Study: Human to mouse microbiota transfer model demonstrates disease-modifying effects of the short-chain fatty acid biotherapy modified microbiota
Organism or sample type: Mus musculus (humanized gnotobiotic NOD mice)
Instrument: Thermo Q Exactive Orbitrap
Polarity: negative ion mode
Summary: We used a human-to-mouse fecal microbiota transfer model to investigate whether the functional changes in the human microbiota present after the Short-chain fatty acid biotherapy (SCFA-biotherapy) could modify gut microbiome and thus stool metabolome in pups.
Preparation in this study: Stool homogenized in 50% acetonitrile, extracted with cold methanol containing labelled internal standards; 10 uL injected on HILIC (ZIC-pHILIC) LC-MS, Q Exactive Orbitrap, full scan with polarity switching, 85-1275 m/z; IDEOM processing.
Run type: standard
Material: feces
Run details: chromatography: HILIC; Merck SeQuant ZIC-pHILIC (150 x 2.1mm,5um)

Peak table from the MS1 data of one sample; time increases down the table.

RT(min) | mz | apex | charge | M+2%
12.13 | 373.8835 | 4.9e4 | - | -
12.13 | 621.7997 | 4.4e4 | - | -
12.13 | 528.8000 | 3.1e4 | - | -
12.13 | 643.7906 | 3.1e4 | - | -
12.13 | 103.0148 | 2.9e4 | - | -
12.13 | 146.0476 | 2.9e4 | - | -
12.15 | 431.8676 | 5.9e4 | - | -
12.15 | 481.8418 | 5.5e4 | - | -
12.15 | 312.3931 | 4.3e4 | - | -
12.15 | 714.4739 | 3.9e4 | - | -
12.16 | 813.7257 | 3.6e4 | - | -
12.16 | 207.9535 | 2.9e4 | - | -
12.18 | 127.0400 | 6.4e4 | - | -
12.18 | 167.0325 | 6.2e4 | - | -
12.18 | 535.2890 | 4.0e4 | - | -
12.18 | 754.7320 | 3.9e4 | - | -
12.18 | 272.9967 | 3.2e4 | - | -
12.19 | 626.7761 | 5.7e4 | - | -
12.19 | 858.7003 | 5.6e4 | - | -
12.19 | 87.0450 | 3.1e4 | - | -
12.21 | 780.7466 | 3.0e4 | - | -
12.22 | 145.0708 | 6.7e4 | - | -
12.22 | 398.3604 | 6.5e4 | - | -
12.22 | 568.8299 | 6.1e4 | - | -
12.22 | 119.0349 | 5.4e4 | - | -
12.22 | 115.0038 | 3.1e4 | - | -
12.22 | 561.7837 | 3.0e4 | - | -
12.22 | 577.8008 | 2.8e4 | - | -
12.24 | 179.0561 | 9.7e4 | - | -
12.24 | 100.9785 | 6.5e4 | - | -
12.24 | 871.6883 | 4.5e4 | - | -
12.24 | 970.6777 | 3.0e4 | - | -
12.26 | 247.9120 | 4.8e4 | - | -
12.26 | 167.9607 | 2.9e4 | - | -
12.27 | 629.7852 | 1.0e5 | - | -
12.27 | 145.0291 | 6.0e4 | - | -
12.27 | 226.0567 | 3.1e4 | - | -
12.29 | 468.8280 | 4.1e4 | - | -
12.29 | 98.0246 | 3.3e4 | - | -
12.29 | 140.9337 | 3.3e4 | - | -
12.29 | 178.8153 | 3.0e4 | - | -
12.29 | 395.8537 | 2.9e4 | - | -
12.29 | 145.0735 | 2.9e4 | - | -
12.30 | 368.3833 | 5.9e4 | - | -
12.30 | 250.9397 | 5.8e4 | - | -
12.30 | 894.6918 | 3.2e4 | - | -
12.30 | 517.8047 | 3.0e4 | - | -
12.30 | 679.5015 | 2.9e4 | - | -
12.32 | 96.9881 | 7.3e4 | - | -
12.32 | 199.0378 | 3.6e4 | - | -
12.32 | 947.6692 | 3.0e4 | - | -
12.34 | 365.8733 | 4.7e4 | - | -
12.34 | 190.9437 | 3.0e4 | - | -
12.35 | 100.9924 | 7.0e4 | - | -
12.35 | 774.7297 | 3.5e4 | - | -
12.35 | 373.8570 | 3.0e4 | - | -
12.37 | 550.7875 | 2.9e4 | - | -
12.38 | 1098.6447 | 3.0e4 | - | -
12.38 | 826.7219 | 3.0e4 | - | -
12.40 | 601.7997 | 5.5e4 | - | -
12.40 | 709.7352 | 2.9e4 | - | -
12.40 | 143.0349 | 2.9e4 | - | -
12.41 | 738.7575 | 4.9e4 | - | -
12.41 | 537.8288 | 3.8e4 | - | -
12.41 | 464.8204 | 3.3e4 | - | -
12.43 | 210.9828 | 5.7e4 | - | -
12.43 | 337.3901 | 4.3e4 | - | -
12.43 | 776.7206 | 3.6e4 | - | -
12.43 | 777.7374 | 3.5e4 | - | -
12.43 | 620.7808 | 3.0e4 | - | -
12.44 | 100.9785 | 6.7e4 | - | -
12.44 | 173.0819 | 4.6e4 | - | -
12.44 | 740.7306 | 3.2e4 | - | -
12.44 | 504.8580 | 3.1e4 | - | -
12.46 | 100.9966 | 6.8e4 | - | -
12.46 | 105.0192 | 5.3e4 | - | -
12.46 | 337.8883 | 3.8e4 | - | -
12.46 | 610.8226 | 3.0e4 | - | -
12.46 | 144.9946 | 2.9e4 | - | -
12.46 | 144.9636 | 2.9e4 | - | -
12.46 | 521.8102 | 2.8e4 | - | -
12.48 | 270.9459 | 3.5e4 | - | -
12.48 | 295.4053 | 3.1e4 | - | -
12.48 | 621.8096 | 3.1e4 | - | -
12.48 | 913.6744 | 3.0e4 | - | -
12.49 | 844.7210 | 4.1e4 | - | -
12.49 | 272.9441 | 3.9e4 | - | -
12.49 | 580.8125 | 3.2e4 | - | -
12.51 | 970.6789 | 3.3e4 | - | -
12.52 | 325.9042 | 3.9e4 | - | -
12.54 | 173.0090 | 1.3e5 | - | -
12.54 | 112.9885 | 1.1e5 | - | -
12.54 | 102.9898 | 8.7e4 | - | -
12.54 | 587.8007 | 6.4e4 | - | -
12.54 | 144.9544 | 3.6e4 | - | -
12.56 | 142.9986 | 1.3e5 | - | -
12.56 | 190.0358 | 7.5e4 | - | -
12.56 | 100.9987 | 4.5e4 | - | -
12.56 | 723.7367 | 3.9e4 | - | -
12.57 | 101.9889 | 1.0e5 | - | -
12.57 | 111.0087 | 9.4e4 | - | -
12.57 | 442.8531 | 8.5e4 | - | -
12.57 | 212.0751 | 3.1e4 | - | -
12.59 | 924.6713 | 9.6e4 | - | -
12.59 | 99.0087 | 9.4e4 | - | -
12.59 | 799.7277 | 3.5e4 | - | -
12.59 | 714.7494 | 3.1e4 | - | -
12.59 | 894.6948 | 3.1e4 | - | -
12.60 | 495.8354 | 8.7e4 | - | -
12.60 | 246.8977 | 7.4e4 | - | -
12.60 | 568.8279 | 4.9e4 | - | -
12.60 | 927.6744 | 4.6e4 | - | -
12.60 | 1008.6473 | 4.1e4 | - | -
12.60 | 145.0142 | 3.6e4 | - | -
12.60 | 207.9535 | 3.2e4 | - | -
12.62 | 791.7396 | 5.2e4 | - | -
12.62 | 696.7708 | 5.2e4 | - | -
12.62 | 807.7089 | 4.1e4 | - | -
12.62 | 280.9038 | 3.9e4 | - | -
12.62 | 776.7214 | 3.4e4 | - | -
12.62 | 357.8844 | 3.4e4 | - | -
12.62 | 692.7620 | 3.3e4 | - | -
12.62 | 304.4035 | 3.0e4 | - | -
12.62 | 85.9995 | 2.8e4 | - | -
12.63 | 668.7664 | 4.6e4 | - | -
12.63 | 167.9608 | 3.1e4 | - | -
12.63 | 508.8021 | 3.0e4 | - | -
12.65 | 345.3788 | 6.6e4 | - | -
12.65 | 453.8505 | 5.9e4 | - | -
12.65 | 758.7484 | 4.2e4 | - | -
12.65 | 227.9158 | 3.1e4 | - | -
12.67 | 565.8049 | 5.9e4 | - | -
12.67 | 567.7990 | 2.9e4 | - | -
12.68 | 390.8711 | 3.2e4 | - | -
12.70 | 693.7644 | 7.6e4 | - | -
12.70 | 788.7309 | 6.1e4 | - | -
12.70 | 420.8760 | 4.5e4 | - | -
12.70 | 620.7819 | 4.0e4 | - | -
12.70 | 451.8448 | 3.9e4 | - | -
12.70 | 435.8452 | 3.2e4 | - | -
12.71 | 180.9261 | 1.1e5 | - | -
12.71 | 548.8176 | 6.0e4 | - | -
12.71 | 732.7410 | 5.6e4 | - | -
12.71 | 813.7254 | 4.2e4 | - | -
12.71 | 1030.6360 | 4.2e4 | - | -
12.73 | 712.7431 | 1.1e5 | - | -
12.73 | 401.3691 | 6.7e4 | - | -
12.73 | 768.7312 | 6.5e4 | - | -
12.73 | 617.7741 | 4.9e4 | - | -
12.73 | 493.8290 | 2.8e4 | - | -
12.74 | 118.9516 | 6.1e4 | - | -
12.74 | 100.9784 | 5.9e4 | - | -
12.74 | 428.8590 | 5.2e4 | - | -
12.74 | 621.7996 | 3.9e4 | - | -
12.76 | 715.4712 | 3.6e4 | - | -
12.76 | 863.6993 | 3.4e4 | - | -
12.76 | 777.7400 | 3.4e4 | - | -
12.76 | 461.8376 | 3.0e4 | - | -
12.78 | 785.7223 | 5.4e4 | - | -
12.78 | 774.7314 | 4.8e4 | - | -
12.78 | 838.7050 | 4.7e4 | - | -
12.78 | 674.7759 | 4.7e4 | - | -
12.78 | 671.7808 | 4.1e4 | - | -
12.78 | 410.3672 | 3.5e4 | - | -
12.79 | 765.7246 | 6.0e4 | - | -
12.79 | 827.7176 | 3.4e4 | - | -
12.81 | 303.9026 | 1.3e5 | 2 | -
12.81 | 826.7230 | 3.9e4 | - | -
12.82 | 409.8669 | 1.1e5 | - | -
12.82 | 715.7509 | 7.8e4 | - | -
12.82 | 100.9789 | 5.2e4 | - | -
12.82 | 497.8064 | 3.9e4 | - | -
12.82 | 493.3289 | 3.0e4 | - | -
12.84 | 980.6525 | 4.6e4 | - | -
12.84 | 357.3856 | 4.4e4 | - | -
12.84 | 754.7307 | 4.1e4 | - | -
12.84 | 807.7114 | 3.9e4 | - | -
12.84 | 391.8423 | 3.6e4 | - | -
12.84 | 168.9731 | 3.2e4 | - | -
12.86 | 250.9206 | 1.3e5 | - | -
12.86 | 743.7381 | 5.4e4 | - | -
12.86 | 249.0073 | 4.1e4 | - | -
12.86 | 535.2890 | 3.1e4 | - | -
12.86 | 715.4726 | 3.1e4 | - | -
12.86 | 143.0713 | 3.0e4 | - | -
12.86 | 381.8691 | 2.8e4 | - | -
12.87 | 286.9226 | 6.0e4 | - | -
12.87 | 860.6950 | 4.7e4 | - | -
12.87 | 643.7910 | 4.3e4 | - | -
12.87 | 707.7619 | 4.2e4 | - | -
12.87 | 894.6916 | 4.0e4 | - | -
12.87 | 304.9023 | 3.9e4 | - | -
12.87 | 468.8282 | 3.7e4 | - | -
12.87 | 250.1447 | 3.1e4 | - | -
12.89 | 534.8217 | 6.7e4 | - | -
12.89 | 390.3722 | 3.8e4 | - | -
12.89 | 504.8262 | 3.5e4 | - | -
12.89 | 411.8381 | 3.4e4 | - | -
12.89 | 248.9275 | 2.8e4 | - | -
12.90 | 735.7489 | 7.0e4 | - | -
